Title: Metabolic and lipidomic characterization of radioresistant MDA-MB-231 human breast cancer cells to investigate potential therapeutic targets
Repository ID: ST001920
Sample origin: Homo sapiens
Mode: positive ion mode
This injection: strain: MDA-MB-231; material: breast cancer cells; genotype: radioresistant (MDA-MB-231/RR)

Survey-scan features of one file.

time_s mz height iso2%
56 832.6 2.7e4 -
56 772.7 2.4e4 -
56 616.4 2.3e4 -
56 772.5 2.3e4 -
56 1032.8 2.3e4 -
56 835.4 2.1e4 -
56 830.8 1.9e4 -
56 798.1 1.8e4 -
56 791.3 2.4e4 -
56 613.4 2.3e4 -
56 640.2 2.2e4 -
56 598.1 2.1e4 -
56 1039.5 2.0e4 -
56 600.8 2.0e4 -
56 722.5 1.9e4 -
56 793.1 1.9e4 -
56 584.6 1.8e4 -
56 628.5 1.8e4 -
56 957.1 1.8e4 -
56 672.2 1.7e4 -
56 724.4 1.6e4 -
56 532.4 3.4e4 -
56 626.9 3.1e4 -
56 985.6 2.8e4 -
56 798.9 2.7e4 -
56 680.4 2.5e4 -
56 680.1 2.4e4 -
56 640.6 2.3e4 -
56 687.9 2.0e4 -
56 1168.3 1.8e4 -
56 827.0 1.8e4 -
56 917.9 1.7e4 -
56 670.9 1.7e4 -
56 808.5 3.2e4 -
56 720.7 2.9e4 -
56 777.4 2.6e4 -
56 811.5 2.4e4 -
56 625.7 2.1e4 -
56 684.1 2.0e4 -
56 897.5 1.8e4 -
56 840.0 1.7e4 -
57 1036.5 3.4e4 -
57 564.2 3.3e4 -
57 677.3 2.4e4 -
57 623.6 2.2e4 -
57 735.8 2.1e4 -
57 640.0 2.0e4 -
57 679.7 1.9e4 -
57 1042.1 1.9e4 -
57 750.3 1.8e4 -
57 719.8 1.7e4 -
57 828.2 1.7e4 -
57 811.3 3.4e4 -
57 623.2 3.4e4 -
57 607.9 3.2e4 -
57 611.9 3.0e4 -
57 1037.0 2.5e4 -
57 1032.8 2.0e4 -
57 1044.1 1.9e4 -
57 840.9 1.9e4 -
57 583.3 1.8e4 -
57 1042.6 1.7e4 -
57 829.5 1.7e4 -
57 606.2 1.7e4 -
57 1008.8 3.6e4 -
57 733.5 3.5e4 -
57 585.2 3.2e4 -
57 824.9 2.8e4 -
57 641.0 2.7e4 -
57 535.0 2.5e4 -
57 598.4 2.4e4 -
57 812.4 2.4e4 -
57 686.0 2.3e4 -
57 836.1 2.3e4 -
57 831.0 2.0e4 -
57 1169.2 2.0e4 -
57 671.1 2.0e4 -
57 590.1 1.9e4 -
57 766.6 1.8e4 -
57 1085.8 1.7e4 -
57 843.4 1.7e4 -
57 824.8 2.5e4 -
57 798.2 2.5e4 -
57 833.7 2.0e4 -
57 614.3 2.0e4 -
57 613.6 1.9e4 -
57 566.4 1.9e4 -
57 669.2 1.8e4 -
57 827.4 1.7e4 -
57 707.5 1.7e4 -
57 1020.4 1.6e4 -
57 816.1 3.4e4 -
57 895.4 3.3e4 -
57 834.4 3.3e4 -
57 577.7 3.2e4 -
57 810.6 3.0e4 -
57 834.8 2.8e4 -
57 774.3 2.6e4 -
57 613.1 2.5e4 -
57 1038.5 2.3e4 -
57 730.5 2.3e4 -
57 797.5 1.9e4 -
57 771.5 1.9e4 -
57 1054.6 1.6e4 -
57 1034.0 2.2e4 -
57 987.0 2.0e4 -
57 897.0 2.0e4 -
57 848.5 1.8e4 -
57 792.1 1.8e4 -
57 638.2 1.8e4 -
57 764.1 1.7e4 -
57 943.8 1.7e4 -
57 1014.4 3.5e4 -
57 614.8 2.4e4 -
57 987.3 2.4e4 -
57 633.0 2.0e4 -
57 676.0 2.0e4 -
57 1032.3 2.0e4 -
57 622.8 1.9e4 -
57 705.0 1.7e4 -
57 832.1 2.6e4 -
57 1007.2 2.3e4 -
57 808.1 1.9e4 -
57 826.2 1.9e4 -
57 685.5 1.8e4 -
57 778.0 1.8e4 -
57 633.2 1.7e4 -
57 655.2 1.7e4 -
58 607.7 3.2e4 -
58 824.5 3.0e4 -
58 748.4 2.5e4 -
58 984.5 2.4e4 -
58 614.6 2.4e4 -
58 780.5 2.1e4 -
58 829.1 1.8e4 -
58 1029.3 1.6e4 -
58 1040.3 1.6e4 -
58 631.1 1.6e4 -
58 721.4 3.0e4 -
58 580.1 2.6e4 -
58 835.3 2.5e4 -
58 587.0 2.2e4 -
58 676.4 2.2e4 -
58 763.3 2.0e4 -
58 1015.6 1.9e4 -
58 757.6 1.9e4 -
58 1008.0 1.9e4 -
58 561.0 1.8e4 -
58 850.7 1.7e4 -
58 521.5 1.7e4 -
58 1039.9 1.7e4 -
58 774.9 3.2e4 -
58 805.6 2.7e4 -
58 733.2 2.6e4 -
58 706.6 2.6e4 -
58 833.7 2.4e4 -
58 484.4 2.0e4 -
58 959.8 1.8e4 -
58 649.1 1.8e4 -
58 1039.8 1.8e4 -
58 844.3 1.7e4 -
58 768.3 3.0e4 -
58 590.8 2.8e4 -
58 799.6 2.8e4 -
58 586.1 2.5e4 -
58 814.5 2.5e4 -
58 1039.4 2.5e4 -
58 718.4 2.3e4 -
58 680.1 2.0e4 -
58 827.5 1.9e4 -
58 647.5 1.7e4 -
58 1065.6 1.7e4 -
58 985.4 3.3e4 -
58 814.8 3.0e4 -
58 808.6 2.8e4 -
58 1014.8 2.7e4 -
58 790.1 2.7e4 -
58 777.1 2.6e4 -
58 744.6 2.5e4 -
58 776.5 2.5e4 -
58 564.2 2.4e4 -
58 793.3 2.3e4 -
58 1021.2 2.1e4 -
58 1030.7 2.0e4 -
58 770.4 2.0e4 -
58 1168.4 1.9e4 -
58 639.5 1.9e4 -
58 1043.6 1.7e4 -
58 1024.7 1.7e4 -
58 596.9 2.4e4 -
58 808.9 2.4e4 -
58 806.3 2.4e4 -
58 575.4 2.2e4 -
58 632.5 2.0e4 -
58 838.3 1.8e4 -
58 676.0 1.8e4 -
58 576.8 3.5e4 -
58 504.6 3.1e4 -
58 627.0 3.1e4 -
58 825.3 2.6e4 -
58 705.4 2.1e4 -
58 676.9 2.0e4 -
58 670.7 1.9e4 -
58 584.7 2.6e4 -
58 833.0 2.5e4 -
58 591.4 2.1e4 -
58 825.9 2.1e4 -
58 718.1 2.0e4 -
58 639.3 2.0e4 -
58 828.7 1.9e4 -
58 552.7 1.8e4 -
58 686.0 1.8e4 -
58 1055.2 1.8e4 -
58 813.3 1.8e4 -
58 763.1 1.7e4 -
59 596.0 3.3e4 -
59 796.2 3.2e4 -
59 732.0 2.4e4 -
59 811.5 2.3e4 -
59 919.2 2.2e4 -
59 807.3 2.1e4 -
59 643.0 2.0e4 -
59 467.2 1.9e4 -
59 1072.9 1.8e4 -
59 1034.2 3.2e4 -
59 624.9 2.9e4 -
59 823.2 2.9e4 -
59 630.9 2.4e4 -
59 601.0 2.1e4 -
59 656.9 2.0e4 -
59 692.6 1.8e4 -
59 807.5 1.8e4 -
59 597.9 1.7e4 -
59 703.6 2.6e4 -
59 810.5 2.5e4 -
59 822.5 2.3e4 -
59 834.9 2.1e4 -
59 843.3 2.0e4 -
59 680.4 1.8e4 -
59 769.2 1.6e4 -
59 783.5 2.9e4 -
59 583.2 2.0e4 -
59 763.4 1.9e4 -
59 642.0 1.8e4 -
59 792.4 1.8e4 -
59 1169.1 2.2e4 -
59 485.2 2.1e4 -
59 583.1 1.9e4 -
59 817.9 3.4e4 -
59 591.8 2.4e4 -
59 537.2 2.2e4 -
59 754.5 1.8e4 -
59 769.6 1.7e4 -
59 1007.3 1.7e4 -
59 776.0 1.7e4 -
59 707.7 2.0e4 -
59 798.2 1.8e4 -
59 693.0 1.8e4 -
59 504.5 2.8e4 -
59 718.6 2.7e4 -
59 612.7 2.3e4 -
59 642.3 2.1e4 -
59 684.1 2.0e4 -
59 566.8 2.0e4 -
59 748.2 1.8e4 -
59 644.7 1.8e4 -
59 752.2 1.7e4 -
59 1042.7 1.7e4 -
59 536.4 1.6e4 -
60 817.5 3.2e4 -
60 608.1 3.2e4 -
60 799.3 2.9e4 -
60 622.9 2.9e4 -
60 943.9 2.1e4 -
60 521.8 2.1e4 -
60 831.2 1.8e4 -
60 535.1 1.7e4 -
60 705.5 1.7e4 -
60 848.2 1.7e4 -
60 1053.9 1.7e4 -
60 587.0 2.2e4 -
60 599.9 2.1e4 -
60 485.0 2.4e4 -
60 622.4 2.2e4 -
60 504.8 2.0e4 -
60 1096.7 1.9e4 -
60 655.0 1.8e4 -
60 783.0 3.0e4 -
60 522.8 2.6e4 -
60 780.3 2.2e4 -
60 707.4 1.9e4 -
60 1008.9 3.5e4 -
60 625.2 2.8e4 -
60 575.8 2.7e4 -
60 591.9 2.6e4 -
60 1039.3 2.0e4 -
60 630.5 1.7e4 -
60 841.1 1.7e4 -
60 606.2 2.9e4 -
60 687.2 2.0e4 -
60 1008.2 2.0e4 -
60 829.6 1.8e4 -
60 749.6 1.6e4 -
60 627.2 3.3e4 -
60 579.2 3.2e4 -
60 832.6 2.7e4 -
60 1041.7 2.1e4 -
60 812.4 2.1e4 -
60 616.1 2.0e4 -
60 894.8 1.8e4 -
60 1035.8 3.1e4 -
60 835.0 2.9e4 -
60 791.3 2.1e4 -
60 730.6 2.0e4 -
61 1014.6 2.7e4 -
61 681.0 2.1e4 -
61 1037.7 2.1e4 -
61 783.1 2.0e4 -
61 480.5 1.9e4 -
61 777.5 1.7e4 -
61 550.8 1.7e4 -
61 747.5 2.9e4 -
61 744.5 2.7e4 -
61 805.7 2.6e4 -
61 706.8 2.2e4 -
61 756.5 2.2e4 -
61 622.5 2.2e4 -
61 790.6 2.1e4 -
61 628.8 2.0e4 -
61 642.5 2.0e4 -
61 606.4 1.8e4 -
61 784.8 3.4e4 -
61 1039.0 2.2e4 -
61 685.3 2.2e4 -
61 685.0 2.2e4 -
61 813.2 2.2e4 -
61 805.8 2.0e4 -
61 781.6 2.0e4 -
61 615.9 1.9e4 -
61 1169.5 1.9e4 -
61 623.7 1.8e4 -
61 742.5 1.7e4 -
61 521.7 1.7e4 -
61 816.8 3.6e4 -
61 985.2 3.4e4 -
61 821.2 2.9e4 -
61 834.8 2.6e4 -
61 794.5 2.3e4 -
61 1034.2 1.9e4 -
61 903.4 1.7e4 -
61 1044.1 1.6e4 -
61 609.5 3.4e4 -
61 774.4 3.3e4 -
61 796.5 2.8e4 -
61 522.1 2.7e4 -
61 778.4 2.6e4 -
61 522.3 2.5e4 -
61 671.3 2.4e4 -
61 732.0 2.3e4 -
61 826.0 2.1e4 -
61 811.8 2.1e4 -
61 628.4 2.0e4 -
61 833.5 1.9e4 -
61 564.4 3.4e4 -
61 590.7 2.9e4 -
61 626.8 2.9e4 -
61 1036.9 2.8e4 -
61 822.9 2.6e4 -
61 806.5 2.4e4 -
61 772.9 2.3e4 -
61 792.5 2.2e4 -
61 704.5 2.2e4 -
61 563.8 2.2e4 -
61 823.0 2.1e4 -
61 790.5 3.3e4 -
61 810.2 3.2e4 -
61 564.2 2.7e4 -
61 747.7 2.6e4 -
61 598.7 2.6e4 -
61 895.4 2.5e4 -
61 706.5 2.2e4 -
61 719.9 2.2e4 -
61 796.6 2.0e4 -
61 643.3 1.8e4 -
61 762.5 3.3e4 -
61 762.9 2.7e4 -
61 811.6 2.6e4 -
61 808.4 2.6e4 -
61 797.5 2.4e4 -
61 795.7 2.3e4 -
61 794.4 2.3e4 -
61 616.6 2.1e4 -
61 485.9 2.0e4 -
61 798.1 1.7e4 -
61 1045.4 1.7e4 -
61 575.4 1.7e4 -
61 782.1 1.7e4 -
61 986.4 2.7e4 -
61 505.6 2.2e4 -
61 615.2 2.1e4 -
